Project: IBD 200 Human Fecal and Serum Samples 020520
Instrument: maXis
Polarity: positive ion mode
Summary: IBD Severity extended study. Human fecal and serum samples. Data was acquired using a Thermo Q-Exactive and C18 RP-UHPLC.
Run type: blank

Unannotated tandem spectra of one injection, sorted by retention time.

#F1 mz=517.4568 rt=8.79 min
30-100%:
121.014, 137.009, 153.004
5-30%:
118.998, 122.015, 123.012, 138.010, 139.006, 154.003, 155.019, 171.014, 179.000, 205.108, 206.108, 210.992, 213.009, 221.101, 223.117, 229.002, 239.111, 357.228, 391.305, 457.387, 475.398, 476.395, 514.367, 515.303, 515.372, 515.436
0-5%:
107.088, 173.014, 194.994, 224.125, 358.227, 393.310, 468.337

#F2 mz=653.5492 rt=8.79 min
30-100%:
137.008, 153.004, 171.014, 389.290, 407.301, 635.522, 637.538, 638.544, 651.419
5-30%:
77.005, 95.086, 109.103, 118.996, 121.014, 123.118, 129.110, 134.992, 138.011, 154.005, 155.019, 179.000, 194.996, 205.074, 263.097, 264.097, 281.107, 323.241, 325.256, 326.254, 385.257, 390.295, 391.306, 408.300, 636.521, 639.548, 651.534

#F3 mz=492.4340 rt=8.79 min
30-100%:
121.014, 137.009, 153.004, 171.015
5-30%:
118.999, 122.013, 138.010, 139.005, 151.026, 154.005, 155.000, 155.019, 157.017, 164.987, 172.015, 173.010, 179.001, 189.078, 194.999, 203.091, 205.106, 207.087, 221.104, 222.103, 223.119, 229.002, 239.007, 239.113, 254.999, 371.281, 389.289
0-5%:
123.014, 161.048, 197.011, 210.992, 390.298

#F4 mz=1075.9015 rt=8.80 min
30-100%:
433.299, 601.484, 602.486, 603.486, 769.668
5-30%:
289.203, 307.211, 434.299, 435.295, 436.301, 475.399, 476.398, 511.361, 525.334, 527.352, 604.489, 605.486, 623.300, 644.590, 745.580, 746.580, 770.671, 771.672, 804.566, 1056.810
0-5%:
457.391, 573.379, 584.422, 587.364, 747.554, 803.563, 914.771, 972.759, 973.760, 1042.834, 1058.844

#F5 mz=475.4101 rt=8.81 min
30-100%:
121.014, 137.009, 153.004, 179.001, 194.996
5-30%:
118.998, 122.014, 123.011, 138.009, 139.006, 154.004, 155.019, 164.986, 171.014, 172.015, 180.001, 180.982, 195.996, 196.977, 197.011, 198.992, 205.108, 210.992, 213.007, 214.987, 221.103, 223.118, 229.001, 249.079, 267.090, 433.298, 434.301
0-5%:
173.012, 239.113, 263.096, 281.106

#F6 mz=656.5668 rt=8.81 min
30-100%:
137.009, 153.004, 171.014, 407.298, 408.303, 637.537, 638.541, 653.437
5-30%:
81.072, 95.084, 109.101, 121.013, 123.116, 138.011, 154.006, 155.018, 172.014, 194.997, 205.071, 219.088, 263.094, 281.105, 323.242, 325.255, 326.259, 389.288, 390.293, 391.304, 409.296, 619.519, 635.517, 636.521, 639.543, 640.535, 653.544, 654.447

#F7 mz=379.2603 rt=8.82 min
30-100%:
193.054, 209.049
5-30%:
73.049, 194.055, 195.052, 210.048, 211.058, 277.150, 293.139
0-5%:
99.061, 133.021, 133.051, 149.048, 193.012, 295.134

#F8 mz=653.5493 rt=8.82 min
30-100%:
137.009, 153.003, 171.014, 325.257, 389.289, 407.299, 635.522, 637.537, 638.539, 651.435
5-30%:
81.070, 95.086, 109.101, 121.014, 123.117, 134.994, 138.010, 154.005, 155.020, 194.998, 197.010, 229.002, 263.094, 281.102, 283.105, 323.242, 326.257, 371.275, 383.247, 390.293, 403.270, 408.301, 636.528, 639.540, 651.476, 653.543

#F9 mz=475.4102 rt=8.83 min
30-100%:
121.014, 137.009, 153.004, 179.002
5-30%:
118.998, 122.014, 123.011, 138.009, 139.006, 154.003, 155.019, 164.986, 171.015, 180.002, 180.981, 194.996, 197.011, 198.993, 205.107, 210.991, 213.007, 214.987, 221.103, 223.117, 229.002, 249.080, 267.090, 281.106, 433.298, 434.301
0-5%:
172.015, 195.996, 196.976, 239.114, 263.095, 391.306

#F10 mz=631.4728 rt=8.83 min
30-100%:
179.001, 194.997, 197.012, 210.992, 213.006, 229.001, 263.096, 281.105, 613.445
5-30%:
95.085, 97.101, 109.101, 180.001, 180.983, 195.999, 196.980, 198.012, 198.990, 214.011, 214.988, 264.098, 265.081, 279.089, 282.107, 283.088, 297.100, 323.241, 325.258, 355.070, 356.077, 365.198, 611.435, 614.442, 615.443, 628.430, 629.359

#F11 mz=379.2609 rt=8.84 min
30-100%:
193.054, 209.048, 210.050
5-30%:
73.046, 121.015, 133.015, 169.033, 194.055, 195.055, 211.050, 277.147, 293.144, 377.183
0-5%:
91.056, 196.053, 227.019, 340.391

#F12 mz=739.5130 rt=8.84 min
30-100%:
433.298, 737.479
5-30%:
149.047, 299.062, 434.306, 735.455, 735.517, 736.368, 736.459, 737.552
0-5%:
129.117, 147.067, 147.124, 178.999, 193.016, 207.032, 239.101, 263.097, 277.142, 281.055, 300.057, 307.208, 323.100, 345.148, 359.032, 410.771, 429.082, 461.331, 470.146, 493.269, 502.875, 591.366, 593.410, 693.503, 720.465, 721.452

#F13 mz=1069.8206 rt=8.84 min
30-100%:
433.299, 434.299, 601.484, 602.487
5-30%:
435.295, 513.374, 514.374, 603.488, 604.486, 769.669
0-5%:
429.283, 436.294, 475.399, 511.357, 512.366, 515.367, 575.347, 577.351, 581.397, 599.408, 623.301, 745.572, 803.554, 1055.822

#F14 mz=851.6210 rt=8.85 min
30-100%:
355.071, 361.245, 379.254, 433.300, 475.393, 497.384, 511.365, 847.563, 848.642, 849.577
5-30%:
281.103, 283.085, 293.126, 331.298, 371.095, 377.284, 378.292, 379.314, 380.255, 381.293, 403.315, 434.283, 473.300, 498.381, 513.382, 523.403, 577.336, 601.484, 829.640, 831.631, 847.643, 848.599, 849.387, 849.424, 849.482

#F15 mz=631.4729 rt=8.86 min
30-100%:
179.001, 194.996, 197.010, 213.007, 263.095, 281.105
5-30%:
95.086, 180.003, 180.980, 180.998, 195.996, 198.994, 210.991, 214.989, 229.002, 229.999, 264.098, 265.081, 265.252, 279.088, 282.104, 283.089, 297.100, 299.067, 323.239, 355.067, 365.198, 611.434, 612.439, 613.447, 614.443, 615.444, 628.359, 628.426, 629.367, 629.445

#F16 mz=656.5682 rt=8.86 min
30-100%:
137.008, 153.003, 171.014, 325.254, 389.289, 407.301, 635.524, 637.538, 638.539, 653.436
5-30%:
95.086, 97.100, 109.101, 121.014, 123.117, 134.993, 138.009, 139.005, 154.006, 155.019, 205.071, 263.097, 281.106, 323.239, 326.256, 367.248, 385.258, 390.293, 391.303, 408.300, 409.297, 619.528, 636.524, 639.539, 653.519, 654.451

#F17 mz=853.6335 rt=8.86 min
30-100%:
851.600
5-30%:
361.238, 379.252, 380.252, 433.298, 475.400, 497.376, 849.603, 850.587
0-5%:
179.006, 281.106, 285.043, 293.143, 295.140, 337.116, 356.074, 361.178, 363.236, 370.138, 377.288, 379.104, 381.252, 381.297, 382.241, 403.317, 498.384, 512.363, 513.353, 600.428, 601.500, 728.334, 831.653, 841.635, 850.513, 850.681, 851.248

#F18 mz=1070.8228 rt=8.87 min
30-100%:
433.297, 601.483, 602.485
5-30%:
434.302, 435.297, 603.491, 769.676
0-5%:
307.209, 475.396, 511.355, 513.377, 514.384, 581.399, 583.399, 604.490, 745.583, 770.673, 803.578, 805.565, 1055.814, 1057.816

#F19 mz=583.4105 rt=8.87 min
30-100%:
581.397
5-30%:
77.006, 83.088, 107.086, 113.076, 129.110, 133.097, 137.008, 147.119, 149.131, 153.004, 194.995, 203.179, 209.011, 224.987, 233.120, 238.135, 255.176, 257.176, 293.148, 316.979, 319.142, 329.979, 330.995, 390.296, 425.285, 512.349, 558.009, 565.445, 566.430, 567.387, 567.430, 567.468, 569.421, 581.289, 581.578

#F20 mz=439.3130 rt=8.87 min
30-100%:
166.984, 167.984, 180.999, 181.999, 182.995, 196.993, 197.994, 199.008
5-30%:
168.980, 179.000, 180.002, 183.979, 184.976, 195.996, 199.973, 200.009, 200.990, 201.988, 212.990, 213.992, 215.003, 216.004, 216.985, 217.983, 230.998, 232.000, 233.000, 251.078, 252.081, 253.020, 268.074, 269.015, 269.082, 270.016, 270.089, 436.295

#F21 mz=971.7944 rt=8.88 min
30-100%:
497.381, 498.383
5-30%:
499.382
0-5%:
500.382

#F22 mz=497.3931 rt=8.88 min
30-100%:
121.014, 137.009, 153.004
5-30%:
119.000, 122.014, 138.008, 155.020, 171.015, 205.109, 221.103, 223.118, 239.113, 391.307, 475.398
0-5%:
123.010, 139.004, 139.025, 154.005, 172.017, 206.108, 373.292, 392.307, 457.388

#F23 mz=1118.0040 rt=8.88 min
30-100%:
475.400, 476.402, 641.477, 643.586, 644.588, 769.671
5-30%:
391.304, 457.389, 458.392, 477.401, 625.575, 626.578, 642.479, 643.476, 644.473, 645.589, 770.671, 771.675, 937.858, 938.865, 1081.952
0-5%:
459.385, 478.400, 627.580, 646.593, 647.395, 648.399, 772.674, 846.673, 939.869, 1082.948, 1083.954, 1084.940

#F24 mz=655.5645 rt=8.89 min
30-100%:
137.008, 153.004, 171.015, 325.257, 389.288, 407.301, 408.303, 637.538, 638.541, 653.443
5-30%:
81.070, 95.087, 109.101, 118.998, 121.013, 134.994, 138.010, 154.003, 155.018, 172.015, 173.011, 194.996, 219.088, 281.108, 323.237, 324.239, 385.256, 390.295, 391.305, 409.304, 619.529, 635.522, 636.525, 639.542, 652.445, 652.510

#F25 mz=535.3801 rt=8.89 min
30-100%:
137.008, 179.000, 180.981, 194.997, 196.976, 197.012, 210.991, 214.986, 216.967, 223.063, 225.044, 229.003, 230.982, 293.143, 371.241
5-30%:
121.015, 153.003, 178.967, 180.002, 182.960, 193.016, 194.016, 195.998, 197.975, 212.968, 213.007, 215.985, 232.998, 281.053, 282.282, 283.029, 285.009, 299.060, 355.069, 369.140, 372.247

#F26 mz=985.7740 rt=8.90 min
30-100%:
511.360, 512.361, 513.372
5-30%:
433.299, 514.375, 515.375
0-5%:
435.296, 473.288, 475.397, 493.262, 509.338, 982.722, 983.724

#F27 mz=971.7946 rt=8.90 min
30-100%:
497.381, 498.383
5-30%:
499.382
0-5%:
500.382

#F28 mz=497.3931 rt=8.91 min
30-100%:
121.014, 137.009, 153.004
5-30%:
118.999, 122.014, 123.011, 138.010, 155.020, 171.014, 205.108, 221.103, 223.118, 239.113, 391.304, 475.399
0-5%:
104.983, 138.989, 139.005, 154.005, 172.018, 224.121, 373.298, 392.305, 457.383, 458.391

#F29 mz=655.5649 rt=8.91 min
30-100%:
137.009, 153.004, 171.014, 325.254, 389.291, 407.300, 637.537, 638.539, 653.439
5-30%:
77.005, 95.086, 121.012, 123.116, 134.993, 138.008, 139.006, 154.003, 155.019, 179.000, 194.998, 247.244, 281.105, 323.240, 371.281, 385.258, 390.293, 391.293, 408.303, 409.301, 619.522, 635.526, 636.523, 639.541, 652.437, 653.371, 653.521

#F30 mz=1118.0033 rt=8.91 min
30-100%:
475.398, 476.401, 641.476, 642.480, 643.585, 644.588, 769.670
5-30%:
391.308, 457.390, 458.390, 459.387, 477.400, 625.577, 626.578, 643.479, 645.589, 770.675, 771.671, 937.852, 938.860
0-5%:
478.394, 627.573, 644.483, 646.595, 647.395, 772.665, 845.662, 939.862, 1081.958, 1082.951, 1083.941, 1084.942

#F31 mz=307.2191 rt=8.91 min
30-100%:
121.013, 137.009, 153.004, 171.014
5-30%:
69.070, 82.066, 83.085, 95.087, 104.983, 118.998, 122.016, 122.995, 138.007, 138.986, 139.007, 145.067, 155.020, 172.015, 173.011, 190.949, 224.861, 264.270, 305.165
0-5%:
111.082, 224.964

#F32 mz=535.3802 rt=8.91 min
30-100%:
179.000, 180.982, 194.995, 196.976, 197.009, 214.985, 225.043, 229.002, 371.244
5-30%:
121.012, 137.010, 153.004, 178.964, 180.001, 182.962, 193.016, 197.975, 198.986, 200.969, 207.032, 210.992, 212.967, 213.006, 215.986, 216.981, 223.065, 229.999, 230.980, 267.047, 281.053, 282.279, 285.011, 293.142, 299.061, 299.305, 372.248

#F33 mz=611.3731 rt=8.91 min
30-100%:
179.001, 194.996, 223.064, 229.001, 281.106, 355.069, 356.068, 609.335, 609.428
5-30%:
73.048, 140.069, 180.980, 196.974, 197.012, 210.992, 213.007, 214.984, 224.068, 225.043, 263.094, 265.073, 266.999, 281.053, 283.085, 285.011, 286.008, 299.062, 341.020, 357.071, 359.032, 360.024, 371.099, 372.103, 429.086, 593.480, 599.431

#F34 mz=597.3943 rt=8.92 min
30-100%:
179.001, 194.996, 197.012, 213.007, 229.001
5-30%:
164.985, 180.002, 180.981, 196.975, 198.991, 210.992, 214.986, 249.080, 263.094, 265.074, 267.091, 281.106, 283.086, 297.102, 433.295, 434.299, 435.293, 595.414
0-5%:
182.995, 192.981, 195.999, 199.992, 230.002, 247.014, 279.091, 351.181, 355.065, 407.187, 417.266, 449.284, 579.466

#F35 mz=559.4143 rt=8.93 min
30-100%:
180.981, 193.017, 207.032, 211.029, 225.043, 227.021, 293.140
5-30%:
95.086, 137.008, 153.005, 179.002, 194.020, 194.998, 197.010, 209.017, 209.049, 210.012, 210.992, 213.019, 214.986, 226.040, 229.000, 229.017, 294.143, 323.241, 325.254, 397.263, 399.265, 467.342, 469.341, 525.340, 538.419, 541.391, 556.384, 557.364, 557.423

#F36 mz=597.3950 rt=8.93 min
30-100%:
164.986, 179.001, 194.995, 197.011, 213.007, 229.001
5-30%:
180.002, 180.981, 195.997, 196.976, 198.990, 210.990, 214.988, 249.079, 263.095, 265.076, 267.090, 281.105, 283.086, 433.297, 434.299, 435.287, 595.413
0-5%:
198.014, 230.002, 247.014, 250.081, 268.091, 279.090, 281.060, 297.097, 349.201, 356.068, 417.263, 579.452, 594.437

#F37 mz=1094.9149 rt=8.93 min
30-100%:
433.298, 601.483, 602.488
5-30%:
434.299, 435.296, 603.487, 604.481, 769.672
0-5%:
473.288, 475.397, 511.363, 623.297, 642.480, 770.667, 845.668, 846.676, 1079.898, 1080.909

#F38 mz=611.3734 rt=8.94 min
30-100%:
179.001, 194.997, 223.064, 355.070, 609.337
5-30%:
73.047, 149.045, 153.003, 180.981, 196.977, 197.010, 198.991, 210.992, 213.006, 214.988, 224.064, 225.046, 229.000, 263.094, 267.000, 281.054, 281.105, 283.085, 285.010, 286.009, 297.095, 299.067, 341.019, 356.069, 357.071, 359.031, 371.099, 529.354, 599.432, 609.403, 609.431

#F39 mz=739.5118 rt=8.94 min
30-100%:
433.298, 736.463, 737.477
5-30%:
147.070, 179.002, 267.090, 277.219, 281.050, 359.020, 434.297, 435.289, 723.555, 735.458, 736.511, 737.389, 737.554
0-5%:
171.014, 221.103, 225.042, 239.098, 249.080, 263.095, 270.998, 283.095, 299.064, 307.213, 337.217, 341.018, 409.137, 410.280, 462.332, 481.330, 503.358, 505.361, 509.293, 525.328

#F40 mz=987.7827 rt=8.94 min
30-100%:
511.360, 512.361, 513.371
5-30%:
514.375, 515.377
0-5%:
433.301, 473.286, 475.397, 511.277, 516.368
